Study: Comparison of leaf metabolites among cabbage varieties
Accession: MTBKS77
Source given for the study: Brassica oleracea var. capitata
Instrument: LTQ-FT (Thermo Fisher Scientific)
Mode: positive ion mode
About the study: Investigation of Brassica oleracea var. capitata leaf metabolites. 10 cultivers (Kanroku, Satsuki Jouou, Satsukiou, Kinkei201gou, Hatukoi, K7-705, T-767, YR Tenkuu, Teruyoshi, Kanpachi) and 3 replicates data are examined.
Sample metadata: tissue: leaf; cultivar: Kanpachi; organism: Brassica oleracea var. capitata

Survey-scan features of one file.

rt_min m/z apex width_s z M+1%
48.06 693.421 1.0e4 11 - -
48.06 1315.740 9.9e3 31 1 90
48.06 223.482 8.9e3 26 - -
48.09 1107.673 1.0e4 22 - -
48.09 1020.752 1.0e4 18 - -
48.09 761.595 9.5e3 15 - -
48.12 708.468 3.4e4 208 - -
48.12 897.627 1.3e4 24 - -
48.12 1066.640 1.2e4 31 - -
48.15 1121.733 1.2e4 127 - -
48.15 1123.798 7.1e3 45 1 105
48.18 726.345 1.6e4 33 - -
48.18 539.620 1.5e4 31 - -
48.18 1121.641 1.3e4 22 - -
48.21 235.165 1.6e4 11 - -
48.21 724.458 8.9e3 27 - -
48.24 1123.716 4.6e4 49 - -
48.24 327.271 3.0e4 15 - -
48.24 269.814 1.4e4 24 - -
48.24 1140.580 1.1e4 76 - -
48.24 1169.202 1.1e4 40 - -
48.24 610.296 1.0e4 15 - -
48.24 382.038 6.0e3 21 - -
48.27 309.997 2.4e4 26 - -
48.27 628.172 9.3e3 30 - -
48.27 810.954 7.3e3 13 - -
48.30 308.000 3.0e4 11 - -
48.30 266.232 2.1e4 13 - -
48.30 376.022 1.5e4 19 - -
48.30 376.052 8.0e3 83 - -
48.30 726.499 6.2e3 27 - -
48.34 469.354 3.1e4 72 - -
48.34 235.185 1.1e4 19 - -
48.34 497.111 1.1e4 28 - -
48.34 717.602 7.8e3 25 - -
48.37 717.538 1.9e4 48 - -
48.37 345.282 1.6e4 74 - -
48.37 1125.607 1.5e4 38 - -
48.37 1139.730 1.1e4 13 - -
48.40 308.000 2.9e4 8 - -
48.40 1101.633 1.3e4 71 - -
48.43 327.271 2.8e4 15 - -
48.43 716.598 1.8e4 38 - -
48.43 1040.631 1.4e4 23 - -
48.43 519.138 1.1e4 21 - -
48.43 707.431 1.0e4 70 - -
48.47 378.019 1.8e4 13 - -
48.47 376.021 1.7e4 13 - -
48.47 609.238 1.1e4 169 - -
48.47 715.455 9.5e3 51 - -
48.50 309.997 2.9e4 30 - -
48.50 1324.841 1.9e4 46 - -
48.50 1124.539 1.1e4 36 - -
48.50 716.509 1.0e4 58 - -
48.50 643.586 6.9e3 13 - -
48.50 810.957 5.8e3 10 - -
48.53 610.306 1.2e4 38 - -
48.53 617.381 9.2e3 15 - -
48.53 379.047 7.9e3 45 - -
48.56 716.534 4.5e4 49 - -
48.56 716.583 3.3e4 19 - -
48.56 716.553 2.3e4 15 - -
48.56 377.047 1.1e4 13 - -
48.56 381.026 7.5e3 34 - -
48.59 1325.845 2.4e4 31 - -
48.59 641.270 1.8e4 25 - -
48.59 1102.773 8.4e3 25 - -
48.59 1102.614 7.6e3 19 - -
48.62 738.550 1.7e4 47 - -
48.62 1432.128 1.3e4 36 1 119
48.62 960.662 8.6e3 17 - -
48.62 381.041 5.2e3 9 - -
48.65 381.035 4.5e4 29 - -
48.65 1124.721 3.5e4 46 1 39
48.65 382.029 3.4e4 69 - -
48.65 698.448 2.5e4 23 - -
48.65 376.021 1.2e4 9 - -
48.69 1142.662 1.5e4 64 - -
48.69 996.605 1.5e4 15 - -
48.69 693.421 1.5e4 9 - -
48.69 717.587 1.5e4 11 - -
48.69 1125.765 8.6e3 19 - -
48.69 718.540 5.1e3 10 - -
48.72 695.464 8.0e3 9 - -
48.72 707.438 7.4e3 15 - -
48.72 1120.657 4.5e3 15 - -
48.75 235.165 2.4e4 51 - -
48.75 1141.577 7.7e3 15 - -
48.75 645.401 6.2e3 8 - -
48.78 1123.715 4.0e4 20 - -
48.81 381.035 4.3e4 13 - -
48.81 376.022 2.0e4 13 - -
48.84 726.344 1.6e4 65 - -
48.84 719.577 1.1e4 19 - -
48.84 609.315 5.7e3 11 - -
48.88 671.465 6.5e3 23 - -
48.91 537.149 1.2e4 34 - -
48.91 539.612 1.1e4 11 - -
48.91 727.398 7.8e3 29 - -
48.94 359.752 1.2e4 17 - -
48.94 908.553 1.2e4 11 - -
48.94 664.491 1.1e4 15 - -
48.94 391.284 5.6e3 16 - -
48.97 327.271 2.9e4 53 - -
48.97 716.553 1.7e4 14 - -
48.97 818.914 1.5e4 39 - -
48.97 497.111 1.3e4 38 - -
48.97 611.265 7.0e3 44 - -
49.00 309.997 2.2e4 9 - -
49.00 716.584 1.5e4 20 - -
49.00 619.530 1.1e4 11 - -
49.00 1102.635 9.3e3 59 - -
49.03 725.495 2.7e4 149 - -
49.03 519.138 1.1e4 11 - -
49.03 1124.537 9.1e3 39 - -
49.03 628.208 6.9e3 30 - -
49.06 1495.803 1.8e4 133 - -
49.06 1127.693 1.2e4 58 - -
49.06 811.904 1.0e4 13 - -
49.09 378.018 1.4e4 11 - -
49.09 1104.705 1.3e4 11 - -
49.09 377.047 1.0e4 22 - -
49.09 694.452 9.1e3 22 - -
49.09 727.338 7.1e3 14 - -
49.12 608.392 1.0e4 16 - -
49.12 1118.764 8.8e3 28 - -
49.12 540.593 7.1e3 24 - -
49.15 960.663 1.5e4 41 - -
49.15 1139.574 1.3e4 122 - -
49.15 1020.755 1.2e4 39 - -
49.15 783.573 1.0e4 35 - -
49.18 309.997 2.5e4 12 - -
49.18 376.021 1.8e4 13 - -
49.18 864.528 1.2e4 13 - -
49.18 623.286 8.0e3 16 - -
49.21 235.165 2.4e4 11 - -
49.21 699.459 9.5e3 31 - -
49.21 235.187 6.7e3 16 - -
49.24 381.035 4.7e4 88 - -
49.24 1124.721 3.4e4 12 - -
49.24 782.570 2.3e4 86 - -
49.24 611.167 1.0e4 10 - -
49.24 609.314 5.6e3 14 - -
49.27 308.001 3.5e4 44 - -
49.27 266.232 1.4e4 14 - -
49.27 850.547 9.2e3 14 - -
49.27 1140.736 8.3e3 11 - -
49.29 1065.638 2.5e4 143 - -
49.29 724.455 1.0e4 14 - -
49.29 215.851 9.9e3 21 - -
49.29 223.483 9.1e3 14 - -
49.29 628.172 8.9e3 96 - -
49.33 359.750 1.2e4 10 - -
49.33 595.471 1.1e4 23 - -
49.33 810.956 8.7e3 43 - -
49.36 235.165 2.2e4 9 - -
49.36 1140.577 1.2e4 50 - -
49.36 381.030 1.1e4 14 - -
49.36 1120.651 9.0e3 15 - -
49.36 540.625 7.4e3 18 - -
49.36 380.047 7.1e3 21 - -
49.38 496.117 8.3e3 42 - -
49.41 376.022 2.0e4 19 - -
49.41 463.131 1.5e4 111 - -
49.41 1139.734 9.3e3 56 - -
49.44 810.437 1.3e4 22 - -
49.44 716.522 7.5e3 8 - -
49.47 732.481 9.0e3 24 - -
49.50 1124.721 3.6e4 12 - -
49.50 441.188 3.6e4 9 - -
49.50 487.301 3.5e4 10 - -
49.50 382.029 3.0e4 28 - -
49.50 827.440 3.0e4 9 - -
49.50 327.271 2.7e4 20 - -
49.50 810.340 6.7e3 26 - -
49.55 1125.611 1.6e4 76 - -
49.55 223.483 1.3e4 22 - -
49.55 493.107 7.6e3 12 - -
49.58 1084.691 3.0e4 196 - -
49.58 359.751 1.7e4 9 - -
49.58 430.371 9.4e3 28 - -
49.58 1140.698 7.1e3 16 - -
49.64 1118.652 1.9e4 88 - -
49.64 224.186 5.4e3 15 - -
49.67 309.997 3.1e4 33 - -
49.67 785.461 2.2e4 39 - -
49.67 382.037 8.9e3 17 - -
49.71 1118.792 7.9e3 20 - -
49.74 747.468 1.8e4 30 - -
49.77 587.458 3.8e4 28 - -
49.77 767.541 1.9e4 20 - -
49.77 378.018 1.8e4 50 - -
49.77 585.472 1.8e4 30 1 31
49.77 769.471 1.6e4 40 - -
49.77 786.464 1.5e4 35 - -
49.77 377.046 1.3e4 15 - -
49.77 765.469 1.1e4 7 - -
49.77 727.395 7.7e3 17 - -
49.80 606.306 3.7e4 9 - -
49.80 308.000 3.4e4 36 - -
49.80 1184.168 3.4e4 39 1 39
49.80 626.478 3.3e4 28 1 62
49.80 824.544 1.3e4 40 - -
49.80 249.206 1.0e4 35 - -
49.80 765.571 9.5e3 31 - -
49.80 1220.782 9.4e3 29 - -
49.80 810.940 9.1e3 24 - -
49.80 609.239 9.1e3 17 - -
49.83 764.515 4.2e4 38 1 59
49.83 865.587 1.9e4 29 - -
49.83 1494.003 1.6e4 22 1 118
49.83 1066.641 1.5e4 40 - -
49.83 1139.575 1.3e4 30 - -
49.83 747.523 1.2e4 17 - -
49.83 1102.617 9.4e3 13 - -
49.86 585.429 2.7e4 30 1 37
49.86 1124.532 1.3e4 18 1 90
49.86 537.149 1.3e4 9 - -
49.86 379.046 9.2e3 36 - -
49.86 1085.694 9.1e3 29 - -
49.86 610.297 8.1e3 15 - -
49.89 817.558 2.3e4 24 - -
49.89 608.268 2.1e4 13 - -
49.89 567.441 1.7e4 18 - -
49.89 586.445 1.4e4 24 - -
49.89 1014.498 1.3e4 26 - -
49.89 235.187 8.9e3 22 - -
49.89 766.477 7.6e3 13 - -
49.92 864.584 2.8e4 30 - -
49.92 1122.536 2.4e4 30 - -
49.92 1357.786 2.4e4 39 - -
49.92 778.547 1.7e4 28 - -
49.92 1042.784 1.4e4 20 - -
49.92 748.473 7.3e3 35 - -
49.92 378.052 4.9e3 18 - -
49.95 1183.666 2.7e4 38 1 109
49.95 1019.750 2.0e4 31 - -
49.95 1316.743 1.5e4 35 - -
49.95 747.490 1.4e4 17 - -
49.98 1218.777 2.5e4 68 - -
49.98 585.441 2.0e4 26 - -
49.98 764.567 1.6e4 37 - -
49.98 378.049 1.1e4 73 - -
50.01 377.048 9.3e3 17 - -
50.04 495.114 3.6e4 177 - -
50.04 1041.781 1.4e4 24 - -
50.04 1118.765 1.3e4 61 - -
50.04 764.464 9.9e3 29 - -
50.04 769.506 7.2e3 15 - -
50.07 1219.780 1.7e4 153 - -
50.07 586.466 1.4e4 17 - -
50.07 1104.706 1.3e4 51 - -
50.07 707.434 4.8e3 11 - -
50.10 359.752 1.3e4 13 - -
50.10 769.450 1.1e4 37 - -
50.10 269.814 9.5e3 13 - -
50.14 726.344 1.9e4 50 - -
50.14 810.338 8.4e3 13 - -
50.16 308.000 3.6e4 33 - -
50.16 1122.645 1.3e4 26 - -
50.16 1102.636 1.3e4 18 - -
50.16 1123.795 1.3e4 26 - -
50.16 724.455 5.1e3 17 - -
50.19 986.605 3.6e4 20 - -
50.19 699.459 9.7e3 17 - -
50.19 1119.798 6.5e3 24 - -
50.22 747.475 6.4e3 13 - -
50.26 811.400 1.0e4 39 - -
50.26 1140.583 1.0e4 39 - -
50.26 1139.732 8.8e3 33 - -
50.26 607.291 6.1e3 13 - -
50.29 1220.783 1.1e4 13 - -
50.29 991.561 1.0e4 8 - -
50.32 629.194 2.5e4 208 1 60
50.32 987.608 2.5e4 18 - -
50.38 1101.768 1.1e4 98 - -
50.38 327.271 1.0e4 35 - -
50.41 851.252 1.1e4 11 - -
50.41 733.504 6.2e3 20 - -
50.44 1465.126 1.6e4 28 - -
50.44 780.515 1.1e4 68 - -
50.44 810.343 5.7e3 13 2 99
50.47 732.593 3.0e4 26 1 48
50.47 1340.837 2.4e4 33 1 87
50.47 468.389 1.4e4 13 - -
50.47 1101.633 1.3e4 101 - -
50.47 638.499 1.2e4 9 - -
50.47 1125.762 1.0e4 79 - -
50.47 770.518 1.0e4 11 - -
50.47 1119.768 8.7e3 22 - -
50.47 1140.586 8.2e3 9 - -
50.50 1176.196 1.7e4 26 1 89
50.50 570.509 1.3e4 17 - -
50.50 377.048 1.0e4 19 - -
50.54 381.035 4.7e4 29 - -
50.54 366.272 2.7e4 26 - -
50.54 1464.123 2.2e4 20 - -
50.54 754.545 1.8e4 26 1 36
50.54 732.500 1.8e4 19 - -
50.54 1107.676 1.3e4 57 - -
50.54 810.437 1.3e4 68 - -
50.54 781.518 9.4e3 26 - -
50.57 497.111 1.0e4 37 - -
50.60 309.997 3.1e4 20 - -
50.60 1176.697 2.6e4 22 - -
50.60 1495.799 1.6e4 168 - -
50.60 758.571 1.0e4 13 - -
50.60 1060.681 9.1e3 18 - -
50.60 376.051 8.7e3 17 - -
50.63 376.021 2.2e4 18 - -
50.66 235.165 1.9e4 22 - -
50.66 1102.620 1.4e4 42 - -
50.66 555.175 1.2e4 46 - -
50.69 818.413 1.6e4 56 - -
50.69 1101.614 1.2e4 48 - -
50.69 1121.732 1.1e4 34 - -
50.69 780.575 6.2e3 33 - -
50.72 309.997 2.7e4 13 - -
50.72 736.492 2.4e4 35 - -
50.72 541.281 1.9e4 25 - -
50.72 622.504 1.4e4 33 - -
50.72 1200.766 8.3e3 15 - -
50.75 382.039 9.2e3 37 - -
50.78 308.000 3.8e4 20 - -
50.78 380.337 1.6e4 16 - -
50.78 1120.658 9.2e3 14 - -
50.78 345.282 6.6e3 24 - -
50.78 376.014 5.3e3 15 - -
50.81 810.901 3.7e4 23 - -
50.81 724.456 9.6e3 24 - -
50.81 1140.743 5.1e3 12 - -
50.84 731.435 1.8e4 9 - -
50.84 1101.765 1.4e4 19 - -
50.84 381.042 9.5e3 14 - -
50.87 726.479 3.1e4 21 - -
50.87 930.616 1.3e4 19 - -
50.90 1124.798 1.1e4 42 - -
50.90 496.118 5.7e3 12 - -
50.93 1124.538 1.6e4 39 - -
50.93 223.485 1.2e4 40 - -
50.93 235.165 1.1e4 25 - -
50.93 810.939 1.0e4 63 - -
50.93 1139.735 8.8e3 10 - -
50.96 1020.752 1.2e4 24 - -
50.96 223.481 5.2e3 16 - -
50.99 589.483 2.4e4 29 - -
50.99 773.518 1.7e4 24 - -
50.99 235.174 1.4e4 51 - -
50.99 704.210 8.3e3 33 - -
50.99 1119.799 6.7e3 17 - -
51.01 495.114 4.1e4 98 - -
51.01 738.479 3.1e4 15 - -
51.01 725.495 2.8e4 68 - -
51.01 768.525 1.3e4 33 - -
51.01 721.452 1.2e4 7 - -
51.01 777.233 1.1e4 43 - -
51.01 726.298 9.5e3 18 - -
51.04 539.630 1.2e4 15 - -
51.04 1186.184 9.9e3 19 - -
51.07 380.026 1.7e4 23 - -
51.07 379.029 1.4e4 37 - -
51.07 768.546 1.4e4 31 - -
51.07 359.752 1.3e4 21 - -
51.10 376.022 2.4e4 10 - -
51.10 702.536 1.5e4 28 - -
51.10 947.650 1.3e4 26 - -
51.13 1100.714 4.0e4 223 - -
51.13 309.997 2.7e4 18 - -
51.13 609.270 2.6e4 17 - -
51.13 769.550 1.4e4 17 - -
51.13 737.495 1.3e4 37 - -
51.13 1359.812 1.3e4 18 1 127
51.13 494.120 1.0e4 15 - -
51.15 1140.575 1.1e4 64 - -
51.15 727.395 1.1e4 24 - -
51.15 781.519 7.7e3 25 - -
51.18 612.288 1.1e4 16 - -
51.18 727.349 9.2e3 22 - -
51.21 828.657 2.6e4 21 - -
51.21 811.402 1.6e4 44 - -
51.21 1085.694 1.4e4 26 - -
51.21 1125.724 1.3e4 10 - -
51.21 223.487 1.0e4 22 - -
51.21 381.042 8.1e3 11 - -
51.21 810.456 7.1e3 43 - -
51.24 1118.764 1.1e4 48 - -
51.27 308.001 4.0e4 14 - -
51.27 946.648 2.4e4 42 - -
51.27 726.498 8.0e3 36 - -
51.30 968.593 1.4e4 16 - -
51.33 658.510 2.2e4 30 - -
51.33 733.532 1.6e4 24 - -
51.33 1101.633 1.1e4 33 - -
51.36 796.521 2.4e4 15 - -
51.36 801.478 9.3e3 7 - -
51.36 1139.728 9.3e3 13 - -
51.36 612.205 7.5e3 9 - -
51.36 1140.620 7.0e3 14 - -
51.39 382.029 4.0e4 128 - -
51.39 309.997 3.1e4 16 - -
